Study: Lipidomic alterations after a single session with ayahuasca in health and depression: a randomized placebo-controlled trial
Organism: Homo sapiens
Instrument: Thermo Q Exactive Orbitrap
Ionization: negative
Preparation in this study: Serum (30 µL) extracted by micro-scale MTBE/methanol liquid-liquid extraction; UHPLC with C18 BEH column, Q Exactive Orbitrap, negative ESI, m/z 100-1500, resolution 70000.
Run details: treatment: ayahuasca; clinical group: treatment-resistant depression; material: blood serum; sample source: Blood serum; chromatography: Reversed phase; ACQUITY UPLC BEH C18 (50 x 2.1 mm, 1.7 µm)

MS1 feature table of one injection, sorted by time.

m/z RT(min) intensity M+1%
359.015 13.48 1.4e7 20
614.984 13.48 5.3e6 23
378.985 13.48 1.7e6 -
218.999 13.48 1.6e6 -
599.007 13.48 1.5e6 31
365.031 13.48 1.5e6 -
778.991 13.48 7.6e5 -
674.993 13.48 6.7e5 -
854.977 13.48 5.1e5 -
141.023 13.48 4.4e5 -
217.003 13.49 2.3e8 -
374.992 13.49 3.6e7 12
532.981 13.49 5.8e6 16
220.996 13.49 5.3e6 -
441.018 13.49 3.8e6 22
517.004 13.49 3.0e6 25
696.987 13.49 2.4e6 26
772.974 13.49 1.0e6 29
501.026 13.49 7.2e5 -
203.983 13.49 6.5e5 -
756.996 13.49 5.1e5 42
343.037 13.50 1.3e6 36
690.970 13.50 1.2e6 26
460.988 13.50 8.0e5 -
681.010 13.50 7.8e5 -
217.014 13.52 1.6e6 -
618.977 13.52 4.4e5 -
218.006 13.54 1.5e7 17
217.039 13.54 2.0e6 9
216.994 13.54 1.2e6 -
217.086 13.54 6.4e5 -
216.992 13.55 1.7e6 -
217.089 13.55 6.4e5 -
137.027 13.55 5.3e5 -
216.920 13.56 4.6e5 -
224.993 13.57 5.4e5 -
174.992 13.59 5.8e5 -
217.012 13.60 1.2e6 -
234.975 13.60 6.0e5 -
264.946 13.61 4.7e5 -
132.868 13.69 1.1e6 -
134.865 13.69 6.8e5 -
200.945 13.75 5.5e5 -
194.928 13.77 9.4e5 -
276.931 13.77 8.7e5 -
254.949 13.78 8.5e5 -
146.966 13.80 2.0e7 -
